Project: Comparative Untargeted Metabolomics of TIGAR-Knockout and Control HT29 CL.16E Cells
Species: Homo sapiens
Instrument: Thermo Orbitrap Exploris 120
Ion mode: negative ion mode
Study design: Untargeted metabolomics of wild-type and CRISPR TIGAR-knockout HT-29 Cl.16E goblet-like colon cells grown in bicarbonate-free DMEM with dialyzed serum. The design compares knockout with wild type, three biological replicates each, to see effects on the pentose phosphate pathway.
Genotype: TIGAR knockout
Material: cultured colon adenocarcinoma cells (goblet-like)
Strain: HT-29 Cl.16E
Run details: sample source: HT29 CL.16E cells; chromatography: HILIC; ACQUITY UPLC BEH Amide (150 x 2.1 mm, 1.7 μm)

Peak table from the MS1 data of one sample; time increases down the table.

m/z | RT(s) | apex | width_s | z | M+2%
166.0622 | 218 | 1.7e6 | 2 | - | -
239.0343 | 218 | 1.7e6 | 1 | - | -
137.0720 | 218 | 1.6e6 | 1 | - | -
333.0914 | 218 | 1.6e6 | 1 | - | -
85.0295 | 218 | 1.5e6 | 3 | - | -
116.0353 | 218 | 1.5e6 | 2 | - | -
494.2521 | 218 | 1.5e6 | 2 | - | -
114.0197 | 218 | 1.5e6 | 1 | - | -
293.0004 | 218 | 1.4e6 | 1 | - | -
167.0462 | 218 | 1.3e6 | 2 | - | -
130.0146 | 218 | 1.3e6 | 1 | - | -
181.0618 | 218 | 1.2e6 | 2 | - | -
270.0732 | 218 | 1.2e6 | 1 | - | -
187.0611 | 218 | 1.2e6 | 2 | - | -
151.0513 | 218 | 1.1e6 | 1 | - | -
222.0521 | 218 | 1.1e6 | 2 | - | -
343.0291 | 218 | 1.1e6 | 1 | - | -
273.0187 | 218 | 1.0e6 | 2 | - | -
124.0404 | 218 | 1.0e6 | 2 | - | -
97.0407 | 218 | 1.0e6 | 2 | - | -
171.0411 | 218 | 1.0e6 | 2 | - | -
531.0973 | 218 | 1.0e6 | 2 | - | -
251.0343 | 218 | 9.9e5 | 2 | - | -
178.0622 | 218 | 9.4e5 | 1 | - | -
169.0255 | 218 | 9.4e5 | 2 | - | -
353.0225 | 218 | 9.2e5 | 1 | - | -
143.0462 | 218 | 9.0e5 | 2 | - | -
458.0806 | 218 | 8.7e5 | 2 | - | -
158.0458 | 218 | 8.6e5 | 2 | - | -
348.1326 | 218 | 8.4e5 | 1 | - | -
243.0988 | 218 | 8.3e5 | 1 | - | -
544.3059 | 218 | 8.0e5 | 1 | - | -
496.2679 | 218 | 8.0e5 | 2 | - | -
150.0560 | 218 | 7.8e5 | 1 | - | -
145.0619 | 218 | 7.6e5 | 3 | - | -
247.0395 | 218 | 7.6e5 | 2 | - | -
327.9931 | 218 | 7.4e5 | 1 | - | -
294.0402 | 218 | 7.3e5 | 2 | - | -
155.0462 | 218 | 7.2e5 | 2 | - | -
169.8337 | 218 | 6.8e5 | 1 | - | -
145.0143 | 218 | 6.7e5 | 1 | - | -
127.0513 | 218 | 6.6e5 | 2 | - | -
186.0772 | 218 | 6.5e5 | 3 | - | -
206.0570 | 218 | 6.5e5 | 1 | - | -
231.1350 | 218 | 6.0e5 | 2 | - | -
343.0070 | 218 | 5.5e5 | 2 | - | -
83.0138 | 218 | 5.1e5 | 2 | - | -
126.0561 | 218 | 5.0e5 | 6 | - | -
243.0623 | 218 | 6.2e6 | 1 | - | -
341.0112 | 218 | 5.8e6 | 2 | - | -
304.0371 | 218 | 5.8e6 | 1 | - | -
338.0123 | 218 | 5.8e6 | 1 | 1 | -
258.0732 | 218 | 5.7e6 | 1 | 1 | -
112.0404 | 218 | 5.5e6 | 1 | - | -
485.0916 | 218 | 5.0e6 | 1 | - | -
275.0344 | 218 | 4.7e6 | 1 | - | -
95.9761 | 218 | 4.6e6 | 2 | - | -
334.0353 | 218 | 4.5e6 | 1 | - | -
99.0088 | 218 | 4.4e6 | 1 | - | -
87.0087 | 218 | 4.1e6 | 2 | - | -
191.0197 | 218 | 3.9e6 | 2 | - | -
161.0091 | 218 | 3.8e6 | 2 | - | -
184.9611 | 218 | 3.8e6 | 1 | - | -
132.8679 | 218 | 3.5e6 | 2 | - | -
309.0431 | 218 | 3.5e6 | 1 | - | -
111.0200 | 218 | 3.4e6 | 2 | - | -
323.0191 | 218 | 3.0e6 | 2 | 1 | -
115.0097 | 218 | 3.0e6 | 1 | - | -
392.0400 | 218 | 3.0e6 | 1 | - | -
183.0775 | 218 | 2.7e6 | 2 | - | -
240.0626 | 218 | 2.7e6 | 1 | - | -
241.0467 | 218 | 2.6e6 | 10 | - | -
298.1410 | 218 | 2.5e6 | 1 | - | -
571.2889 | 218 | 2.3e6 | 2 | 1 | -
167.0132 | 218 | 2.3e6 | 2 | - | -
209.0568 | 218 | 2.3e6 | 1 | - | -
482.0920 | 218 | 2.2e6 | 1 | - | -
273.0299 | 218 | 2.2e6 | 2 | - | -
144.0302 | 218 | 2.1e6 | 1 | - | -
186.1136 | 218 | 2.1e6 | 1 | - | -
185.0567 | 218 | 2.1e6 | 1 | - | -
328.0245 | 218 | 1.8e6 | 1 | - | -
328.1515 | 218 | 1.8e6 | 2 | - | -
155.0099 | 218 | 1.8e6 | 2 | - | -
137.0356 | 218 | 1.8e6 | 2 | - | -
130.0510 | 218 | 1.7e6 | 2 | - | -
198.0344 | 218 | 1.7e6 | 1 | - | -
134.8648 | 218 | 1.6e6 | 2 | - | -
139.0513 | 218 | 1.5e6 | 2 | - | -
276.0296 | 218 | 1.5e6 | 1 | - | -
276.0620 | 218 | 1.5e6 | 1 | - | -
216.9812 | 218 | 1.4e6 | 1 | - | -
275.0621 | 218 | 1.3e6 | 2 | - | -
165.0669 | 218 | 1.2e6 | 2 | - | -
338.9956 | 218 | 1.2e6 | 2 | - | -
273.1244 | 218 | 1.2e6 | 1 | - | -
147.0299 | 218 | 1.1e6 | 2 | - | -
155.0826 | 218 | 1.1e6 | 2 | - | -
235.0395 | 218 | 1.1e6 | 1 | - | -
232.1190 | 218 | 1.1e6 | 1 | - | -
170.0459 | 218 | 1.1e6 | 2 | - | -
300.1565 | 218 | 1.0e6 | 1 | - | -
310.0269 | 218 | 1.0e6 | 1 | - | -
290.0452 | 218 | 9.8e5 | 2 | - | -
240.0278 | 218 | 9.6e5 | 1 | - | -
231.0987 | 218 | 9.6e5 | 1 | - | -
134.8662 | 218 | 9.5e5 | 1 | - | -
152.0023 | 218 | 9.2e5 | 2 | - | -
533.0652 | 218 | 9.0e5 | 2 | - | -
192.0084 | 218 | 8.8e5 | 2 | - | -
351.1014 | 218 | 8.6e5 | 1 | - | -
229.0024 | 218 | 8.1e5 | 2 | - | -
199.0377 | 218 | 7.9e5 | 1 | - | -
110.0248 | 218 | 7.9e5 | 2 | - | -
483.0760 | 218 | 7.8e5 | 1 | - | -
200.0564 | 218 | 7.8e5 | 2 | - | -
124.0074 | 218 | 7.7e5 | 1 | - | -
326.9963 | 218 | 7.7e5 | 2 | - | -
182.0571 | 218 | 7.5e5 | 1 | - | -
165.9911 | 218 | 7.0e5 | 2 | - | -
168.0302 | 218 | 7.0e5 | 2 | - | -
141.0670 | 218 | 6.9e5 | 2 | - | -
292.0053 | 218 | 6.9e5 | 2 | - | -
133.0143 | 218 | 6.6e5 | 3 | - | -
262.0505 | 218 | 6.2e5 | 2 | - | -
197.0567 | 218 | 5.9e5 | 3 | - | -
114.0561 | 218 | 5.8e5 | 3 | - | -
503.1021 | 218 | 5.7e5 | 2 | - | -
194.0571 | 218 | 4.8e5 | 2 | - | -
86.0247 | 218 | 6.0e6 | 2 | - | -
80.9652 | 218 | 5.4e6 | 2 | - | -
203.0866 | 218 | 3.8e6 | 2 | - | -
193.0353 | 218 | 3.1e6 | 3 | - | -
685.2006 | 218 | 3.1e6 | 2 | 1 | -
417.0387 | 218 | 2.5e6 | 1 | - | -
119.0350 | 218 | 2.3e6 | 2 | - | -
316.1210 | 218 | 2.0e6 | 1 | - | -
73.0295 | 218 | 1.9e6 | 5 | - | -
103.0037 | 218 | 1.8e6 | 2 | - | -
461.0803 | 218 | 1.7e6 | 2 | - | -
103.0401 | 218 | 1.6e6 | 2 | - | -
312.0297 | 218 | 1.5e6 | 1 | - | -
331.0380 | 218 | 1.5e6 | 2 | - | -
85.0407 | 218 | 1.1e6 | 2 | - | -
137.9867 | 218 | 8.7e5 | 2 | - | -
132.0125 | 218 | 8.5e5 | 2 | - | -
244.0398 | 218 | 7.7e5 | 2 | - | -
152.0353 | 218 | 7.6e5 | 2 | - | -
196.0251 | 218 | 7.4e5 | 2 | - | -
426.0375 | 218 | 7.4e5 | 2 | - | -
400.1972 | 218 | 7.3e5 | 2 | - | -
122.9758 | 218 | 6.9e5 | 3 | - | -
136.8632 | 218 | 6.9e5 | 2 | - | -
420.0381 | 218 | 6.5e5 | 1 | - | -
131.0350 | 218 | 5.2e5 | 5 | - | -
129.0558 | 218 | 5.1e5 | 2 | - | -
101.0244 | 218 | 5.6e6 | 2 | - | -
75.0087 | 218 | 3.3e6 | 2 | - | -
129.0306 | 218 | 2.5e6 | 2 | - | -
460.0428 | 218 | 2.3e6 | 1 | - | -
261.0186 | 218 | 2.3e6 | 2 | - | -
136.8917 | 218 | 1.1e6 | 2 | - | -
428.0538 | 218 | 8.3e5 | 2 | - | -
96.9601 | 218 | 7.5e5 | 2 | - | -
459.0589 | 219 | 5.9e6 | 1 | 1 | -
427.0690 | 219 | 4.5e6 | 2 | - | -
212.0235 | 219 | 4.0e6 | 2 | - | -
198.9918 | 219 | 1.8e6 | 2 | - | -
300.0396 | 219 | 1.4e6 | 3 | - | -
396.0808 | 219 | 1.3e6 | 1 | - | -
483.0953 | 219 | 1.2e6 | 2 | - | -
210.9544 | 219 | 8.4e5 | 2 | - | -
430.0686 | 219 | 8.1e5 | 2 | - | -
415.0578 | 219 | 5.1e5 | 2 | - | -
162.9579 | 219 | 3.7e6 | 1 | - | -
96.9696 | 219 | 2.7e6 | 2 | - | -
306.9990 | 219 | 2.6e6 | 1 | - | -
344.9542 | 219 | 1.7e6 | 1 | - | -
150.9802 | 219 | 1.3e6 | 2 | - | -
381.0699 | 219 | 9.9e5 | 1 | - | -
142.0510 | 219 | 7.5e5 | 5 | - | -
324.1566 | 219 | 5.8e5 | 6 | - | -
119.0170 | 219 | 3.8e6 | 2 | - | -
412.0581 | 219 | 1.9e6 | 2 | - | -
504.9657 | 219 | 1.7e6 | 1 | - | -
230.9731 | 219 | 1.3e6 | 1 | - | -
315.0123 | 219 | 8.1e5 | 2 | - | -
520.9396 | 219 | 7.8e5 | 1 | - | -
179.0561 | 219 | 5.0e5 | 3 | - | -
680.9512 | 219 | 5.0e5 | 1 | - | -
76.9700 | 219 | 3.7e6 | 2 | - | -
252.9211 | 219 | 3.6e6 | 1 | - | -
174.9778 | 219 | 1.5e6 | 2 | - | -
307.0242 | 219 | 1.5e6 | 2 | - | -
486.0950 | 219 | 1.5e6 | 1 | - | -
302.0551 | 219 | 8.5e5 | 1 | - | -
440.0530 | 219 | 8.2e5 | 2 | - | -
332.0923 | 220 | 3.3e6 | 2 | 1 | -
183.9675 | 220 | 1.5e6 | 2 | - | -
281.2487 | 220 | 1.3e6 | 42 | - | -
